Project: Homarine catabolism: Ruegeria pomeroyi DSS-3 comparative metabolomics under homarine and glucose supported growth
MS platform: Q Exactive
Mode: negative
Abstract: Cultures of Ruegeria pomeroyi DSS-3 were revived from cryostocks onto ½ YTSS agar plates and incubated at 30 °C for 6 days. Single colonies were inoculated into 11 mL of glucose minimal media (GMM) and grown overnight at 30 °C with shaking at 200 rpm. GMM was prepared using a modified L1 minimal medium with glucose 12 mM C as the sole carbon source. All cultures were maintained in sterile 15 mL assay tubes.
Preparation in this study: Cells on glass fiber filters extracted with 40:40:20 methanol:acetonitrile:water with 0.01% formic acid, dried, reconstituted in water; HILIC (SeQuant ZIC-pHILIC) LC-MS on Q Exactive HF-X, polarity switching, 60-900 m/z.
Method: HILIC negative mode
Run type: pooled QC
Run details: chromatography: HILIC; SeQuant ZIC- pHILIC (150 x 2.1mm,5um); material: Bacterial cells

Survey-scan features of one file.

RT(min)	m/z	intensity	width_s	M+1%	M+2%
4.06	147.0666	3.9e5	4	-	-
4.06	150.0663	3.7e5	4	-	-
4.06	66.0085	3.6e5	5	-	-
4.06	122.0348	3.5e5	4	-	-
4.06	123.0552	3.3e5	7	-	-
4.06	171.0667	3.2e5	4	-	-
4.06	175.0618	3.1e5	4	-	-
4.06	159.0666	2.6e5	4	-	-
4.06	177.0774	2.5e5	5	-	-
4.06	157.0511	2.5e5	11	-	-
4.06	162.0664	2.3e5	4	-	-
4.06	108.0555	2.2e5	7	-	-
4.06	97.0395	2.1e5	6	-	-
4.06	138.0662	2.0e5	9	-	-
4.06	149.0458	2.0e5	4	-	-
4.06	172.0620	2.0e5	6	-	-
4.06	146.0714	2.0e5	4	-	-
4.06	95.0238	1.9e5	9	-	-
4.06	111.0552	1.9e5	10	-	-
4.06	108.0191	1.8e5	5	-	-
4.06	173.0824	1.7e5	9	-	-
4.06	134.0713	1.7e5	4	-	-
4.06	202.0727	1.7e5	7	-	-
4.06	119.0239	1.6e5	6	-	-
4.06	161.0459	1.5e5	7	-	-
4.06	133.0397	1.5e5	6	-	-
4.06	189.0774	1.4e5	4	-	-
4.06	135.0553	1.3e5	4	-	-
4.06	190.0728	1.2e5	10	-	-
4.06	121.0396	1.2e5	20	-	-
4.06	125.0345	1.2e5	5	-	-
4.06	162.0777	1.1e5	34	-	-
4.06	173.0458	1.1e5	6	-	-
4.06	123.0665	1.1e5	6	-	-
4.06	164.0456	1.1e5	9	-	-
4.06	96.9589	1.1e5	5	-	-
4.06	152.0456	1.1e5	9	-	-
4.06	165.0773	1.0e5	18	-	-
4.06	187.0619	1.0e5	9	-	-
4.06	160.0507	1.0e5	9	-	-
4.06	204.0886	9.6e4	5	-	-
4.06	127.0501	8.9e4	5	-	-
4.06	84.0191	8.4e4	15	-	-
4.06	188.0927	8.2e4	19	-	-
4.06	94.0286	8.2e4	7	-	-
4.06	116.0242	7.9e4	10	-	-
4.06	146.0350	7.9e4	9	-	-
4.06	191.0931	7.7e4	9	-	-
4.06	98.0348	7.0e4	8	-	-
4.06	164.0821	6.8e4	8	-	-
4.06	138.0298	6.2e4	11	-	-
4.06	126.0298	6.1e4	21	-	-
4.06	139.0503	6.0e4	29	-	-
4.06	150.0300	5.7e4	7	-	-
4.06	192.0520	4.2e4	19	-	-
4.08	258.9210	4.7e4	39	-	-
4.08	283.6298	3.7e4	10	-	-
4.09	174.9540	1.1e5	59	-	-
4.09	115.0025	4.2e4	27	-	-
4.11	272.8833	6.0e4	77	-	-
4.14	294.1794	4.1e4	18	-	-
4.15	233.9239	5.5e4	16	-	-
4.17	206.0465	4.0e4	17	-	-
4.19	146.0237	3.5e4	10	-	-
4.20	94.0286	3.7e4	10	-	-
4.20	185.0028	3.6e4	9	-	-
4.22	108.9951	7.3e4	66	-	-
4.22	80.9156	5.6e4	21	-	-
4.22	76.9868	5.2e4	8	-	-
4.22	164.0344	5.0e4	28	-	-
4.22	61.0262	4.7e4	22	-	-
4.23	232.9243	2.2e5	69	-	-
4.23	61.0012	1.5e5	8	-	-
4.23	292.8915	1.0e5	28	-	-
4.23	221.1543	9.8e4	41	-	-
4.23	78.9177	4.4e4	13	-	-
4.23	265.1575	4.3e4	11	-	-
4.25	103.0388	3.3e5	8	-	-
4.25	234.9321	4.8e4	12	-	-
4.25	171.1019	4.4e4	10	-	-
4.26	146.0350	4.0e4	7	-	-
4.26	208.9342	3.9e4	14	-	-
4.28	173.9567	1.8e5	64	-	-
4.30	116.0342	4.6e4	27	-	-
4.30	123.0189	3.6e4	11	-	-
4.33	241.2171	4.6e4	17	-	-
4.33	61.0051	3.9e4	8	-	-
4.33	135.9700	3.6e4	9	-	-
4.36	336.8986	4.7e4	37	-	-
4.36	133.0590	3.8e4	7	-	-
4.38	140.9851	3.5e4	17	-	-
4.39	61.0271	4.5e4	10	-	-
4.39	248.0798	4.0e4	9	-	-
4.41	391.9080	4.6e4	9	-	-
4.42	115.0389	4.6e4	12	-	-
4.42	129.0547	4.3e4	16	-	-
4.44	160.0507	5.1e4	10	-	-
4.44	339.1999	4.9e4	9	-	-
4.45	66.0085	2.5e5	8	-	-
4.45	110.0348	2.4e5	7	-	-
4.45	124.0505	1.9e5	13	-	-
4.45	150.0664	1.9e5	26	-	-
4.45	111.0552	1.4e5	44	-	-
4.45	141.0005	9.1e4	47	-	-
4.45	116.0242	8.9e4	11	-	-
4.45	94.0386	4.2e4	11	-	-
4.45	135.0302	4.1e4	17	-	-
4.45	146.0238	4.0e4	9	-	-
4.47	136.0506	2.4e5	19	-	-
4.47	96.0555	1.2e5	6	-	-
4.47	164.0457	4.7e4	7	-	-
4.47	228.0696	3.7e4	5	-	-
4.49	127.0502	6.5e4	10	-	-
4.49	314.9291	4.0e4	7	-	-
4.50	85.0395	5.9e4	14	-	-
4.50	115.0057	5.0e4	33	-	-
4.52	61.0358	1.1e5	20	-	-
4.53	235.9533	3.8e5	29	-	-
4.53	61.0007	2.5e5	143	-	-
4.53	61.1154	2.0e5	13	-	-
4.53	77.9684	1.1e5	248	-	-
4.53	61.0366	6.1e4	7	-	-
4.53	128.0091	4.9e4	22	-	-
4.55	214.0801	1.4e5	73	-	-
4.56	261.0962	1.9e5	39	-	-
4.56	82.0479	9.8e4	87	-	-
4.58	63.9913	2.0e5	20	-	-
4.58	198.0780	9.8e4	6	-	-
4.58	160.0507	5.2e4	16	-	-
4.58	216.0886	4.7e4	16	-	-
4.60	121.0508	3.1e5	17	-	-
4.60	131.0352	2.3e5	12	-	-
4.60	163.0617	2.2e5	12	-	-
4.60	118.0399	1.9e5	10	-	-
4.60	186.0778	1.5e5	18	-	-
4.60	126.9039	1.3e5	17	-	-
4.60	89.0133	8.8e4	14	-	-
4.60	135.0554	8.0e4	19	-	-
4.60	116.0242	7.9e4	16	-	-
4.60	207.0657	6.7e4	10	-	-
4.60	156.0558	6.1e4	6	-	-
4.60	202.0728	6.1e4	18	-	-
4.61	84.0272	7.1e4	12	-	-
4.61	133.0590	4.5e4	7	-	-
4.64	61.0164	1.9e5	7	-	-
4.64	61.0025	1.2e5	5	-	-
4.64	146.0350	6.7e4	23	-	-
4.64	190.0728	6.6e4	20	-	-
4.64	257.9356	5.7e4	11	-	-
4.64	236.9513	5.2e4	28	-	-
4.66	68.0130	3.9e5	8	-	-
4.66	145.0510	3.7e5	19	-	-
4.66	133.0509	2.9e5	19	-	-
4.66	157.0511	1.9e5	18	-	-
4.66	99.0188	1.8e5	19	-	-
4.66	93.0082	1.3e5	13	-	-
4.66	134.0713	1.2e5	21	-	-
4.66	175.0618	1.2e5	22	-	-
4.66	147.9620	1.2e5	21	-	-
4.66	98.0348	6.5e4	16	-	-
4.66	84.0191	6.4e4	28	-	-
4.66	132.0192	5.0e4	21	-	-
4.66	138.0299	4.7e4	14	-	-
4.67	96.9762	3.8e5	39	-	-
4.67	65.9973	2.4e5	16	-	-
4.67	108.0555	1.3e5	13	-	-
4.67	140.0455	4.8e4	15	-	-
4.69	178.0804	1.0e5	34	-	-
4.69	76.9868	7.5e4	9	-	-
4.69	206.1623	4.0e4	10	-	-
4.71	61.0149	5.2e4	12	-	-
4.71	226.8821	4.6e4	18	-	-
4.72	313.9310	2.1e5	32	-	-
4.72	180.0935	1.7e5	38	-	-
4.72	213.0736	1.4e5	6	-	-
4.72	139.0503	4.5e4	9	-	-
4.74	135.0965	8.8e4	34	-	-
4.74	123.0188	5.3e4	43	-	-
4.74	156.9956	4.2e4	28	-	-
4.74	355.1872	3.6e4	10	-	-
4.75	273.0762	6.4e4	21	-	-
4.75	85.9983	6.1e4	12	-	-
4.75	61.0047	3.9e4	10	-	-
4.77	135.0302	4.3e4	9	-	-
4.79	314.9291	5.8e4	11	-	-
4.79	164.0344	3.7e4	17	-	-
4.80	144.0558	1.2e5	8	-	-
4.80	149.0459	1.2e5	8	-	-
4.80	146.0714	1.2e5	8	-	-
4.80	173.0824	1.0e5	28	-	-
4.80	160.0619	7.1e4	18	-	-
4.80	185.0824	6.9e4	10	-	-
4.80	173.0460	6.5e4	38	-	-
4.80	174.0777	6.5e4	18	-	-
4.80	133.0397	5.7e4	22	-	-
4.80	200.0937	4.8e4	27	-	-
4.80	183.0669	3.7e4	20	-	-
4.82	113.0345	6.5e4	36	-	-
4.82	84.0442	3.8e4	13	-	-
4.82	114.9348	3.7e4	8	-	-
4.85	180.0896	1.2e5	10	-	-
4.85	329.0852	1.0e5	24	-	-
4.85	80.9156	3.8e4	9	-	-
4.87	164.0647	1.5e5	40	-	-
4.88	61.0020	8.3e4	7	-	-
4.90	61.0166	1.7e5	4	-	-
4.90	87.0187	3.5e4	28	-	-
4.91	135.0495	9.1e4	18	-	-
4.91	112.0141	4.4e4	21	-	-
4.94	134.9720	4.9e4	18	-	-
4.94	140.0454	4.5e4	8	-	-
4.94	135.0433	4.3e4	10	-	-
4.96	258.9211	5.7e4	16	-	-
4.96	72.0079	4.6e4	34	-	-
4.96	146.0238	3.9e4	23	-	-
4.96	206.1626	3.6e4	19	-	-
4.98	266.0895	8.0e4	28	-	-
4.98	216.0885	5.5e4	28	-	-
4.98	160.0619	5.5e4	25	-	-
4.98	174.0775	5.4e4	9	-	-
4.98	112.0504	3.9e4	7	-	-
4.99	96.9762	3.9e5	30	-	-
4.99	137.0346	7.1e4	48	-	-
4.99	226.8763	5.2e4	25	-	-
4.99	208.9341	4.8e4	13	-	-
5.01	94.0286	4.2e4	28	-	-
5.01	139.0503	4.1e4	12	-	-
5.02	213.0736	1.6e5	8	-	-
5.02	61.0167	1.0e5	5	-	-
5.02	200.0937	5.1e4	9	-	-
5.04	339.1999	3.7e4	9	-	-
5.07	174.9613	4.9e4	11	-	-
5.07	78.9177	4.2e4	15	-	-
5.07	149.0758	4.1e4	8	-	-
5.09	123.9009	3.8e4	27	-	-
5.10	140.0455	4.7e4	8	-	-
5.12	104.0422	8.1e4	37	-	-
5.12	117.0910	5.6e4	24	-	-
5.13	104.0241	4.0e4	28	-	-
5.13	164.0343	3.7e4	24	-	-
5.15	135.9700	4.4e4	13	-	-
5.15	265.1575	3.9e4	7	-	-
5.16	119.0239	5.5e4	9	-	-
5.16	126.0297	4.3e4	8	-	-
5.18	163.0617	2.2e5	7	-	-
5.18	135.0666	1.7e5	8	-	-
5.18	84.0191	7.5e4	13	-	-
5.18	76.0109	5.7e4	34	-	-
5.18	139.0503	5.6e4	7	-	-
5.18	148.0618	5.5e4	14	-	-
5.18	200.0936	5.1e4	16	-	-
5.20	61.0166	1.8e5	6	-	-
5.20	93.0001	4.7e4	15	-	-
5.21	61.0163	6.9e4	9	-	-
5.23	234.9321	4.0e4	19	-	-
5.24	123.0664	5.4e4	16	-	-
5.26	134.9721	4.6e4	25	-	-
5.28	100.9449	2.4e5	231	-	-
5.28	152.0456	4.2e4	4	-	-
5.32	130.0400	3.5e5	6	-	-
5.32	105.0446	3.1e5	4	-	-
5.32	171.0668	2.5e5	4	-	-
5.32	189.0774	1.2e5	12	-	-
5.32	90.0085	1.2e5	6	-	-
5.32	225.0890	7.6e4	14	-	-
5.32	160.0507	7.6e4	12	-	-
5.32	190.0728	7.2e4	28	-	-
5.32	116.0243	7.2e4	35	-	-
5.32	184.0621	6.1e4	16	-	-
5.32	146.0350	6.0e4	16	-	-
5.32	183.0669	6.0e4	16	-	-
5.32	133.0590	5.4e4	26	-	-
5.32	128.0091	5.4e4	40	-	-
5.32	135.0553	5.1e4	30	-	-
5.32	94.0286	5.0e4	6	-	-
5.32	164.0456	4.9e4	11	-	-
5.32	135.0302	4.6e4	10	-	-
5.34	171.1018	4.6e4	26	-	-
5.36	104.0422	7.7e4	14	-	-
5.36	325.1843	5.4e4	16	-	-
5.36	117.9275	5.2e4	32	-	-
5.36	297.1527	4.7e4	7	-	-
5.36	112.0141	4.0e4	18	-	-
5.36	88.9868	3.8e4	10	-	-
5.37	79.9561	5.2e4	40	-	-
5.39	336.8984	5.0e4	34	-	-
5.39	61.0268	4.3e4	11	-	-
5.40	174.9612	3.5e4	11	-	-
5.42	61.0031	7.4e4	18	-	-
5.44	194.9053	2.3e5	173	-	-
5.44	235.1211	1.9e5	117	-	-
5.44	61.0169	1.3e5	8	-	-
5.45	213.0736	1.4e5	7	-	-
5.47	96.9762	4.0e5	29	-	-
5.47	89.0232	1.5e5	60	-	-
5.47	185.0823	4.2e4	10	-	-
5.48	164.0708	2.0e5	27	-	-
5.48	214.0811	1.3e5	8	-	-
5.50	136.0506	2.6e5	13	-	-
5.50	148.0506	2.4e5	8	-	-
5.50	123.0553	2.3e5	8	-	-
5.50	66.0085	2.0e5	7	-	-
5.50	147.0666	1.8e5	10	-	-
5.50	138.0662	1.6e5	7	-	-
5.50	186.0778	1.4e5	12	-	-
5.50	93.0082	1.2e5	13	-	-
5.50	149.0459	1.1e5	7	-	-
5.50	161.0824	8.8e4	11	-	-
5.50	76.9868	5.7e4	17	-	-
5.50	206.1624	4.9e4	19	-	-
5.50	94.0286	4.8e4	18	-	-
5.50	133.0396	4.7e4	8	-	-
5.50	107.0370	4.6e4	45	-	-
5.50	187.0617	4.2e4	8	-	-
5.50	225.0889	3.9e4	15	-	-
5.50	139.0503	3.7e4	11	-	-
5.52	226.8716	4.6e4	22	-	-
5.53	61.0360	1.1e5	14	-	-
5.53	292.8915	1.0e5	57	-	-
5.53	157.0114	4.5e4	10	-	-
5.55	162.0776	7.8e4	9	-	-
5.55	89.0133	6.4e4	12	-	-
5.55	165.0774	5.3e4	11	-	-
5.55	95.9830	5.2e4	31	-	-
5.55	164.0820	4.7e4	13	-	-
5.56	123.0188	4.9e4	12	-	-
5.56	258.9211	4.8e4	92	-	-
5.56	474.2859	4.3e4	48	-	-
5.56	116.0341	3.5e4	14	-	-
5.58	61.0166	1.2e5	8	-	-
5.59	226.8685	4.1e4	22	-	-
5.59	123.9008	3.8e4	25	-	-
5.59	135.9700	3.6e4	7	-	-
5.62	248.0797	6.8e4	22	-	-
5.62	76.0109	5.0e4	19	-	-
5.62	61.0261	4.5e4	31	-	-
5.62	115.0025	4.1e4	27	-	-
5.65	272.8833	3.9e4	35	-	-
5.67	129.0546	4.6e4	13	-	-
5.67	174.9612	4.4e4	17	-	-
5.67	85.9983	3.9e4	11	-	-
5.69	112.0140	3.8e4	17	-	-
5.72	67.0289	8.5e4	10	-	-
5.72	238.1276	6.6e4	126	-	-
5.72	172.1210	4.8e4	26	-	-
5.72	61.0268	4.0e4	9	-	-
5.72	195.9053	3.7e4	35	-	-
5.73	61.0173	7.6e4	6	-	-
5.73	61.0142	5.7e4	92	-	-
5.75	66.0085	1.3e5	9	-	-
5.75	160.0507	5.4e4	15	-	-
5.75	84.0191	4.9e4	20	-	-
5.75	110.0429	4.2e4	41	-	-
5.77	72.0079	4.1e4	44	-	-
5.80	92.0242	3.5e5	11	-	-
5.80	76.9868	6.6e4	10	-	-
5.80	123.0665	5.1e4	9	-	-
5.80	201.0773	4.1e4	7	-	-
5.80	104.0241	3.9e4	13	-	-
5.80	216.0885	3.7e4	12	-	-
5.81	190.0728	4.7e4	21	-	-
5.81	146.0238	4.5e4	42	-	-
5.81	126.0297	4.2e4	65	-	-
5.84	140.9852	1.0e5	10	-	-
5.84	265.1574	3.7e4	40	-	-
5.86	174.0777	5.1e4	13	-	-
5.86	203.0933	3.8e4	9	-	-
5.87	198.0779	6.5e4	15	-	-
5.89	154.0864	9.5e4	66	-	-
5.89	123.0665	5.8e4	26	-	-
5.89	164.0457	4.9e4	57	-	-
5.89	164.0821	4.4e4	11	-	-
5.89	135.0553	3.8e4	40	-	-
5.89	61.0045	3.7e4	8	-	-
5.89	158.0715	3.7e4	13	-	-
5.90	118.0035	3.8e4	9	-	-
5.92	171.1017	3.9e4	28	-	-
5.94	210.0781	5.1e4	23	-	-
5.95	96.9762	3.7e5	18	-	-
5.95	239.1399	9.8e4	179	-	-
5.95	226.8642	3.9e4	9	-	-
5.97	129.0596	4.6e4	32	-	-
5.97	157.0113	3.9e4	8	-	-
5.98	80.9639	4.0e5	21	-	-
6.00	115.0056	5.3e4	64	-	-
6.00	112.0141	4.9e4	6	-	-
6.02	139.0582	3.9e5	26	-	-
6.03	80.9156	4.6e4	63	-	-
6.03	61.0368	4.3e4	10	-	-
6.03	91.0389	4.0e4	8	-	-
6.05	134.0349	2.0e5	19	-	-
6.05	148.0506	1.8e5	15	-	-
6.05	163.0616	1.6e5	6	-	-
6.05	61.0167	1.0e5	13	-	-
6.05	119.0239	5.9e4	23	-	-
6.05	135.9700	4.8e4	38	-	-
6.05	225.0890	4.5e4	10	-	-
6.05	133.0590	4.4e4	13	-	-
6.05	152.0456	4.3e4	10	-	-
6.05	146.0350	3.9e4	12	-	-
